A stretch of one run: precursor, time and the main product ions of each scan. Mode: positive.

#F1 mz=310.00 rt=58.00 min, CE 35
big peaks, above 50% of base peak: 281.85	309.84. mid-size peaks, 10-50%: 245.86	267.86. small peaks, below 10%: 113.88	201.84	203.90	207.76	208.90	210.07	243.91	247.03	269.01	292.10.

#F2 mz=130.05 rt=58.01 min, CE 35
big peaks, above 50% of base peak: 129.85. mid-size peaks, 10-50%: 83.81. small peaks, below 10%: 101.93	111.85.

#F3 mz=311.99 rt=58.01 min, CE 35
big peaks, above 50% of base peak: 283.84	311.91. mid-size peaks, 10-50%: 245.88	247.95	269.92	294.09. small peaks, below 10%: 113.92	203.88	205.90	210.96	246.94	266.95	269.26	270.90.

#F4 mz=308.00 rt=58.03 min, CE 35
big peaks, above 50% of base peak: 279.83	307.84. mid-size peaks, 10-50%: 243.88	265.86. small peaks, below 10%: 175.00	180.01	201.91	207.93	208.97	244.94	262.28	280.88	290.01	290.93.

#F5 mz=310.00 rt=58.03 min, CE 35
big peaks, above 50% of base peak: 281.90	309.86. mid-size peaks, 10-50%: 243.94	245.95	267.89. small peaks, below 10%: 176.86	201.83	203.86	208.88	211.04	245.10	247.03	268.96	292.00.

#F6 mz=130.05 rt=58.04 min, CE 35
big peaks, above 50% of base peak: 129.83. mid-size peaks, 10-50%: 83.80. small peaks, below 10%: 101.89	111.90	121.34.

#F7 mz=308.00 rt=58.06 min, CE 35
big peaks, above 50% of base peak: 279.88	307.86. mid-size peaks, 10-50%: 201.79	243.97	265.82. small peaks, below 10%: 174.84	179.94	208.14	209.01	245.03	266.96	280.96	290.05	291.02.

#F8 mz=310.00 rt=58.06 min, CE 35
big peaks, above 50% of base peak: 281.91	309.85. mid-size peaks, 10-50%: 243.89	245.93	267.87. small peaks, below 10%: 113.84	201.81	203.86	208.02	209.01	211.07	245.30	246.97	292.00.

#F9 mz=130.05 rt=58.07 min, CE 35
big peaks, above 50% of base peak: 129.82. mid-size peaks, 10-50%: 83.79. small peaks, below 10%: 101.97	109.73	111.93	118.84	121.35.

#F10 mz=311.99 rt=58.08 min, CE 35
big peaks, above 50% of base peak: 283.83	311.88. mid-size peaks, 10-50%: 245.94	269.81	293.91. small peaks, below 10%: 113.94	203.75	205.72	210.79	246.93	247.96	249.09	270.93	294.86.

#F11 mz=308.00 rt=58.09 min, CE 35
big peaks, above 50% of base peak: 279.90	307.89. mid-size peaks, 10-50%: 201.90	243.96	265.86. small peaks, below 10%: 174.75	179.98	207.95	209.03	237.81	244.98	262.02	281.02	290.10.

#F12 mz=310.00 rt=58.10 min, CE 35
big peaks, above 50% of base peak: 281.90	309.90. mid-size peaks, 10-50%: 243.90	245.98	267.84. small peaks, below 10%: 113.94	176.88	201.86	203.82	207.94	209.04	244.93	247.01	292.13.

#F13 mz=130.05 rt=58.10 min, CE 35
big peaks, above 50% of base peak: 129.87. mid-size peaks, 10-50%: 83.76. small peaks, below 10%: 109.97	111.86.

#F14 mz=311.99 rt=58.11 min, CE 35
big peaks, above 50% of base peak: 283.86	311.92. mid-size peaks, 10-50%: 245.88	248.03	269.81	293.95. small peaks, below 10%: 113.91	203.91	205.93	209.78	246.77	254.04	270.84	295.06.

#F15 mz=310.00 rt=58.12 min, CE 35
big peaks, above 50% of base peak: 281.90	309.87. mid-size peaks, 10-50%: 243.94	245.92	267.84. small peaks, below 10%: 113.80	176.60	201.86	203.83	208.17	209.00	245.18	247.02	292.08.

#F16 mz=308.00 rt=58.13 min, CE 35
big peaks, above 50% of base peak: 279.89	307.91. mid-size peaks, 10-50%: 243.94	265.81. small peaks, below 10%: 174.72	179.99	201.85	208.05	208.94	245.02	266.84	280.97	289.98	291.03.

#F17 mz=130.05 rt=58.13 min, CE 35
big peaks, above 50% of base peak: 129.83. mid-size peaks, 10-50%: 83.78. small peaks, below 10%: 109.97	112.00.

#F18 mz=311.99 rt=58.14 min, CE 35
big peaks, above 50% of base peak: 283.86	311.90. mid-size peaks, 10-50%: 245.91	247.96	269.88	293.98. small peaks, below 10%: 113.87	203.82	205.89	210.07	211.02	246.95	266.89	295.04.

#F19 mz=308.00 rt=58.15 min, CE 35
big peaks, above 50% of base peak: 279.85	307.90. mid-size peaks, 10-50%: 243.87	265.85. small peaks, below 10%: 174.83	201.82	207.96	208.98	239.99	244.93	248.13	266.83	280.96	290.05.

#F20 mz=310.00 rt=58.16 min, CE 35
big peaks, above 50% of base peak: 281.86	309.90. mid-size peaks, 10-50%: 245.84	267.83. small peaks, below 10%: 176.94	201.80	203.79	207.93	208.96	210.87	243.91	246.95	268.97	292.02.

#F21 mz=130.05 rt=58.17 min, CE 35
big peaks, above 50% of base peak: 129.83. mid-size peaks, 10-50%: 83.78. small peaks, below 10%: 101.87	111.89.

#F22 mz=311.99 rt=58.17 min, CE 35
big peaks, above 50% of base peak: 283.90	311.91. mid-size peaks, 10-50%: 246.04	247.97	269.76	294.02. small peaks, below 10%: 113.95	181.95	203.77	247.06	254.23	267.13	270.96	294.93.

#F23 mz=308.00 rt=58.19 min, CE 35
big peaks, above 50% of base peak: 279.92	307.90. mid-size peaks, 10-50%: 243.93	265.83. small peaks, below 10%: 174.86	201.86	208.12	209.07	237.77	244.97	280.89	289.23	290.07	290.91.

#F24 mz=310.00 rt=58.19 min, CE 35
big peaks, above 50% of base peak: 281.86	309.86. mid-size peaks, 10-50%: 243.93	245.94	267.84. small peaks, below 10%: 176.82	201.86	203.80	207.96	208.93	224.80	246.97	268.82	292.11.

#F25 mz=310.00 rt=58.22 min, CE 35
big peaks, above 50% of base peak: 281.88	309.90. mid-size peaks, 10-50%: 243.90	245.94	267.81. small peaks, below 10%: 113.85	176.88	201.87	203.74	208.11	209.05	245.19	246.97	292.07.

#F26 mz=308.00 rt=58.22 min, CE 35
big peaks, above 50% of base peak: 279.88	307.92. mid-size peaks, 10-50%: 243.94	265.78. small peaks, below 10%: 174.87	179.98	201.86	208.00	209.01	245.03	281.05	289.96.

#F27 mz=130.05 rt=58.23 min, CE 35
big peaks, above 50% of base peak: 129.83. mid-size peaks, 10-50%: 83.76. small peaks, below 10%: 101.97	109.80	111.97.

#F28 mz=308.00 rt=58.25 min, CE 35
big peaks, above 50% of base peak: 279.89	307.90. mid-size peaks, 10-50%: 243.94	265.79. small peaks, below 10%: 175.00	201.88	207.92	208.98	222.90	245.04	267.03	280.97	289.93	290.95.

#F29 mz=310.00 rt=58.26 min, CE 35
big peaks, above 50% of base peak: 281.91	309.86. mid-size peaks, 10-50%: 243.92	245.84	267.82. small peaks, below 10%: 113.96	176.98	201.80	203.83	207.99	209.04	211.09	246.91	291.98.

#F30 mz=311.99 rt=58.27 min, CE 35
big peaks, above 50% of base peak: 283.89	311.88. mid-size peaks, 10-50%: 245.86	247.97	269.88. small peaks, below 10%: 113.92	203.87	247.10	254.04	266.95	271.11	294.03	294.91	303.10.

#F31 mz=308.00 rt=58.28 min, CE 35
big peaks, above 50% of base peak: 279.90	307.90. mid-size peaks, 10-50%: 243.90	265.90. small peaks, below 10%: 174.85	180.01	201.81	207.96	208.89	222.93	245.03	267.05	281.04	290.13.

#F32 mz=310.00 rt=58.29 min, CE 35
big peaks, above 50% of base peak: 281.88	309.90. mid-size peaks, 10-50%: 243.92	245.90	267.85. small peaks, below 10%: 113.88	201.88	203.95	207.92	208.98	245.21	246.98	291.99	293.16.

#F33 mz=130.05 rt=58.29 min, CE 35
big peaks, above 50% of base peak: 129.83. mid-size peaks, 10-50%: 83.83. small peaks, below 10%: 101.91	111.85.

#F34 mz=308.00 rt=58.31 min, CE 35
big peaks, above 50% of base peak: 279.89	307.91. mid-size peaks, 10-50%: 201.86	243.94	265.80. small peaks, below 10%: 174.87	180.09	207.92	208.93	222.86	244.98	266.90	280.88	290.02.

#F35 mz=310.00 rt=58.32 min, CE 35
big peaks, above 50% of base peak: 281.93	309.92. mid-size peaks, 10-50%: 243.95	245.98	267.91. small peaks, below 10%: 176.82	201.91	203.95	207.97	209.13	224.91	245.09	246.98	291.90.

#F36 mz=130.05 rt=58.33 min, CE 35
big peaks, above 50% of base peak: 129.84. mid-size peaks, 10-50%: 83.76. small peaks, below 10%: 109.84	111.93	121.26.

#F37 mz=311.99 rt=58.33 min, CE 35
big peaks, above 50% of base peak: 283.88	311.89. mid-size peaks, 10-50%: 245.93	248.03	269.88	294.11. small peaks, below 10%: 113.99	203.92	205.89	247.11	266.07	267.00	270.73	295.03.

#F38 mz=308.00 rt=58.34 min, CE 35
big peaks, above 50% of base peak: 279.90	307.94. mid-size peaks, 10-50%: 243.92	265.90. small peaks, below 10%: 174.83	201.91	207.91	209.06	222.93	245.03	272.54	281.02	290.00	290.96.

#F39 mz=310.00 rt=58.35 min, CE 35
big peaks, above 50% of base peak: 281.88	309.85. mid-size peaks, 10-50%: 243.95	245.91	267.78. small peaks, below 10%: 113.95	201.97	203.87	208.01	209.02	210.01	244.79	247.04	292.01.

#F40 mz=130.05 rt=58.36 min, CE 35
big peaks, above 50% of base peak: 129.83. mid-size peaks, 10-50%: 83.77. small peaks, below 10%: 101.93	111.90.

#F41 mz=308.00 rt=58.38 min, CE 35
big peaks, above 50% of base peak: 279.89	307.87. mid-size peaks, 10-50%: 243.93	265.83. small peaks, below 10%: 174.89	179.95	201.92	207.97	209.02	237.85	245.03	280.98	290.09	291.01.

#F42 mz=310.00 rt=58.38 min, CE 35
big peaks, above 50% of base peak: 281.88	309.88. mid-size peaks, 10-50%: 244.01	245.87	267.84. small peaks, below 10%: 114.02	176.75	201.80	203.88	207.95	209.07	211.07	247.00	292.00.

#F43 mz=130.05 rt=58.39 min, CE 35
big peaks, above 50% of base peak: 129.84. mid-size peaks, 10-50%: 83.80. small peaks, below 10%: 101.88	112.00.

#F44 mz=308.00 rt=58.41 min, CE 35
big peaks, above 50% of base peak: 279.91	307.94. mid-size peaks, 10-50%: 243.92	265.87. small peaks, below 10%: 174.92	201.86	208.05	209.01	237.88	244.83	271.95	273.04	281.04	290.03.

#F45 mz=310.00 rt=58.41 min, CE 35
big peaks, above 50% of base peak: 281.86	309.88. mid-size peaks, 10-50%: 243.92	245.84	267.79. small peaks, below 10%: 113.89	201.93	203.87	207.91	208.99	209.89	246.93	263.96	292.17.

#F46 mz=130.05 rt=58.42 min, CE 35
big peaks, above 50% of base peak: 129.84. mid-size peaks, 10-50%: 83.79. small peaks, below 10%: 109.93	111.93	121.36.

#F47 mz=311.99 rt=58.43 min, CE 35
big peaks, above 50% of base peak: 283.95	311.92. mid-size peaks, 10-50%: 246.01	248.02	269.77	294.06. small peaks, below 10%: 203.84	205.95	252.05	266.06	266.99	270.94	276.04	294.90.

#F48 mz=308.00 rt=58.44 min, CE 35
big peaks, above 50% of base peak: 279.88	307.91. mid-size peaks, 10-50%: 201.92	243.90	265.80. small peaks, below 10%: 174.95	179.89	208.06	209.06	237.83	245.04	280.83	289.97	290.97.

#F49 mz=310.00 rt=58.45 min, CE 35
big peaks, above 50% of base peak: 281.90	309.89. mid-size peaks, 10-50%: 243.90	245.96	267.82. small peaks, below 10%: 114.04	176.95	201.93	203.84	207.92	208.92	245.14	247.02	291.96.

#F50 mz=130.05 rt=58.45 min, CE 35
big peaks, above 50% of base peak: 129.87. mid-size peaks, 10-50%: 83.76. small peaks, below 10%: 111.91.

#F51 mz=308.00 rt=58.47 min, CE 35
big peaks, above 50% of base peak: 279.87	307.87. mid-size peaks, 10-50%: 201.83	243.91	265.80. small peaks, below 10%: 105.99	174.94	207.93	209.00	244.91	266.72	280.90	290.02	290.90.

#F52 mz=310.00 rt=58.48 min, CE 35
big peaks, above 50% of base peak: 281.87	309.95. mid-size peaks, 10-50%: 243.93	245.89	267.88. small peaks, below 10%: 113.88	202.02	203.97	208.07	208.96	239.96	247.03	291.58	292.26.

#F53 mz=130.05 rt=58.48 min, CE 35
big peaks, above 50% of base peak: 129.83. mid-size peaks, 10-50%: 83.85. small peaks, below 10%: 101.94	111.94.

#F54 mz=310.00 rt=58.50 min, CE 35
big peaks, above 50% of base peak: 281.85	309.86. mid-size peaks, 10-50%: 243.91	245.95	267.77. small peaks, below 10%: 174.87	176.85	201.85	203.76	207.97	209.07	244.93	247.04	292.00.

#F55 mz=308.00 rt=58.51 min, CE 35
big peaks, above 50% of base peak: 279.88	307.88. mid-size peaks, 10-50%: 243.91	265.83. small peaks, below 10%: 174.84	201.91	207.88	209.02	245.00	267.03	272.01	280.97	290.05	291.14.

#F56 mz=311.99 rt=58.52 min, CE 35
big peaks, above 50% of base peak: 283.92	311.93. mid-size peaks, 10-50%: 245.90	247.99	269.82	293.96. small peaks, below 10%: 113.76	203.76	205.88	210.11	246.89	251.91	267.07	295.07.

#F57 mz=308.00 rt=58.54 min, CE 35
big peaks, above 50% of base peak: 279.86	307.90. mid-size peaks, 10-50%: 243.96	265.83. small peaks, below 10%: 174.84	179.88	201.87	208.00	208.98	245.06	264.10	266.90	281.03	290.04.

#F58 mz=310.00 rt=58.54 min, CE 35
big peaks, above 50% of base peak: 281.96	309.92. mid-size peaks, 10-50%: 243.91	245.87	267.84. small peaks, below 10%: 113.91	201.85	203.81	207.91	208.92	209.93	246.97	268.91	291.92.

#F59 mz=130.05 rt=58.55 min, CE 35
big peaks, above 50% of base peak: 129.85. mid-size peaks, 10-50%: 83.79. small peaks, below 10%: 101.90	109.99.

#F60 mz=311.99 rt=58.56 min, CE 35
big peaks, above 50% of base peak: 283.88	311.88. mid-size peaks, 10-50%: 246.02	269.83	294.06. small peaks, below 10%: 113.94	203.78	205.90	247.41	248.04	265.95	267.15	270.75	294.98.

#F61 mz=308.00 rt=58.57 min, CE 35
big peaks, above 50% of base peak: 279.86	307.88. mid-size peaks, 10-50%: 243.87	265.82. small peaks, below 10%: 174.86	179.93	201.94	207.96	208.97	244.96	266.92	280.97	290.02	291.05.

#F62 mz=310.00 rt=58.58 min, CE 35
big peaks, above 50% of base peak: 281.96	309.92. mid-size peaks, 10-50%: 243.97	245.92	267.81. small peaks, below 10%: 113.88	201.91	203.93	208.01	208.97	210.13	244.95	247.06	291.94.

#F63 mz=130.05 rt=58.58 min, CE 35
big peaks, above 50% of base peak: 129.83. mid-size peaks, 10-50%: 83.78. small peaks, below 10%: 101.92	109.79	111.98.

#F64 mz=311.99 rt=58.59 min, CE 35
big peaks, above 50% of base peak: 283.83	311.90. mid-size peaks, 10-50%: 245.90	247.98	269.84	294.08. small peaks, below 10%: 113.91	203.84	205.86	209.96	210.90	246.91	249.03	267.01.

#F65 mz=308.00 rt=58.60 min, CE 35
big peaks, above 50% of base peak: 279.87	307.89. mid-size peaks, 10-50%: 243.92	265.83. small peaks, below 10%: 174.88	179.94	201.91	208.07	209.07	216.02	245.01	272.90	280.89	289.95.

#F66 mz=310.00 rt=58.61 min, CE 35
big peaks, above 50% of base peak: 281.94	309.86. mid-size peaks, 10-50%: 243.89	245.98	267.84. small peaks, below 10%: 113.98	176.74	201.95	203.88	207.85	209.03	245.02	246.92	291.93.

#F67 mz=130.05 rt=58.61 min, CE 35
big peaks, above 50% of base peak: 129.81. mid-size peaks, 10-50%: 83.73. small peaks, below 10%: 109.87	111.99	121.40.

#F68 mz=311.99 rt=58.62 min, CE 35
big peaks, above 50% of base peak: 283.90	311.91. mid-size peaks, 10-50%: 245.84	269.86	293.95. small peaks, below 10%: 113.93	203.87	205.93	209.89	247.02	247.93	248.84	267.06	270.74.

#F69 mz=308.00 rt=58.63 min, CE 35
big peaks, above 50% of base peak: 279.91	307.91. mid-size peaks, 10-50%: 243.97	265.85. small peaks, below 10%: 175.01	179.99	201.95	208.00	209.03	222.93	237.91	244.93	280.83	289.94.

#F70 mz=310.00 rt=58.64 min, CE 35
big peaks, above 50% of base peak: 281.92	309.90. mid-size peaks, 10-50%: 243.88	245.95	267.83. small peaks, below 10%: 113.86	176.92	201.98	203.86	208.91	245.08	246.99	268.90	292.01.

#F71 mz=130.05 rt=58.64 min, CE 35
big peaks, above 50% of base peak: 129.84. mid-size peaks, 10-50%: 83.76. small peaks, below 10%: 101.97	111.94.

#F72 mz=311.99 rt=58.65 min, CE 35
big peaks, above 50% of base peak: 283.86	311.91. mid-size peaks, 10-50%: 245.87	247.98	269.96	294.00. small peaks, below 10%: 113.94	203.87	205.89	247.06	249.05	267.05	269.34	270.94.

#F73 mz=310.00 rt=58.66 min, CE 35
big peaks, above 50% of base peak: 281.96	309.84. mid-size peaks, 10-50%: 243.93	245.96	267.89. small peaks, below 10%: 113.85	201.85	203.94	207.88	208.89	209.97	245.09	247.06	292.11.

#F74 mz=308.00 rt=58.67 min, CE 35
big peaks, above 50% of base peak: 279.83	307.91. mid-size peaks, 10-50%: 243.88	265.80. small peaks, below 10%: 163.99	174.93	201.89	207.93	209.17	237.90	239.94	244.98	280.93	290.07.

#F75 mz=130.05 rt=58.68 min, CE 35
big peaks, above 50% of base peak: 129.82. mid-size peaks, 10-50%: 83.88. small peaks, below 10%: 88.89	109.85	111.89	121.35.

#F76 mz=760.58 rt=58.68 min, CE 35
big peaks, above 50% of base peak: 547.09. small peaks, below 10%: 221.02	264.99	309.01	353.12	396.99	415.15	441.10	459.13	503.09	529.18	742.68	743.30.

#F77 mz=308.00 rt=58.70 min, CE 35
big peaks, above 50% of base peak: 279.90	307.97. mid-size peaks, 10-50%: 243.93	265.80. small peaks, below 10%: 174.92	179.89	201.84	207.94	208.95	222.91	244.99	280.99	289.94	290.95.

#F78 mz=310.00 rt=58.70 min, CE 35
big peaks, above 50% of base peak: 281.97	309.87. mid-size peaks, 10-50%: 243.89	246.01	267.80. small peaks, below 10%: 113.83	176.82	201.89	203.88	208.94	241.90	245.03	247.05	292.00.

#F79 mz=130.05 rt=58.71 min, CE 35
big peaks, above 50% of base peak: 129.87. mid-size peaks, 10-50%: 83.79. small peaks, below 10%: 101.94	111.90.

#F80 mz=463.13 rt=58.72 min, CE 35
big peaks, above 50% of base peak: 444.99. mid-size peaks, 10-50%: 222.84	296.92	370.83	421.27	427.28	446.22	463.19. small peaks, below 10%: 165.77	215.86	375.21	404.76	409.38	428.36.

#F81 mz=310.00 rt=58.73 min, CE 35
big peaks, above 50% of base peak: 281.88	309.91. mid-size peaks, 10-50%: 245.93	267.86. small peaks, below 10%: 201.89	203.96	209.03	243.99	244.93	246.96	263.84	274.13	292.09	293.16.

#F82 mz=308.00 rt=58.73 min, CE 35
big peaks, above 50% of base peak: 279.89	307.82. mid-size peaks, 10-50%: 243.88	265.81. small peaks, below 10%: 174.85	201.85	207.95	209.02	237.79	244.92	267.00	280.94	290.00	290.88.

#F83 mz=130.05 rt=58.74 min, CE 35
big peaks, above 50% of base peak: 129.82. mid-size peaks, 10-50%: 83.76. small peaks, below 10%: 109.82	111.92.

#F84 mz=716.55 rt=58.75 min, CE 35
big peaks, above 50% of base peak: 503.13. mid-size peaks, 10-50%: 575.45. small peaks, below 10%: 221.02	265.15	309.07	352.98	397.12	415.25	459.17	485.09	698.42	699.16.

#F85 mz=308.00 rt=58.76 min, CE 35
big peaks, above 50% of base peak: 279.87	307.91. mid-size peaks, 10-50%: 201.89	243.92	265.79. small peaks, below 10%: 174.91	179.98	207.91	208.93	222.98	245.01	280.88	290.08	291.09.

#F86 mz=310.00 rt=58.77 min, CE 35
big peaks, above 50% of base peak: 281.90	309.86. mid-size peaks, 10-50%: 243.97	245.99	267.83. small peaks, below 10%: 176.84	201.95	203.85	208.06	208.94	245.28	247.05	264.02	292.07.

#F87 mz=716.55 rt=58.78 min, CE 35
big peaks, above 50% of base peak: 503.12. mid-size peaks, 10-50%: 575.33. small peaks, below 10%: 221.05	264.94	309.09	353.19	397.07	415.19	459.27	485.15	699.01.

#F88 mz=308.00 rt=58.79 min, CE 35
big peaks, above 50% of base peak: 279.92	307.93. mid-size peaks, 10-50%: 243.92	265.83. small peaks, below 10%: 174.91	180.07	201.89	208.04	208.82	237.94	244.94	272.22	280.88	289.95.

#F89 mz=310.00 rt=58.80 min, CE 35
big peaks, above 50% of base peak: 281.88	309.94. mid-size peaks, 10-50%: 243.91	245.85	267.82. small peaks, below 10%: 113.99	176.93	201.90	203.86	207.94	209.04	247.02	268.96	292.12.

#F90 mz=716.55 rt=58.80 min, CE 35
big peaks, above 50% of base peak: 503.12. mid-size peaks, 10-50%: 575.31. small peaks, below 10%: 220.95	265.00	309.08	353.09	397.08	415.21	459.20	485.07	698.32	698.97.

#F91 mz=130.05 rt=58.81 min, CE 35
big peaks, above 50% of base peak: 129.80. mid-size peaks, 10-50%: 83.83. small peaks, below 10%: 88.88	101.92	109.75	111.87	112.86	118.90	121.35.

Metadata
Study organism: Solanum lycopersicum
Instrument: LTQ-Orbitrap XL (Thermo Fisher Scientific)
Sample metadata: dev stage: stage 1 fruit; organism: Solanum lycopersicum; isolate: KTP001
Project: Comparison of tomato fruit metabolites among fruit maturation
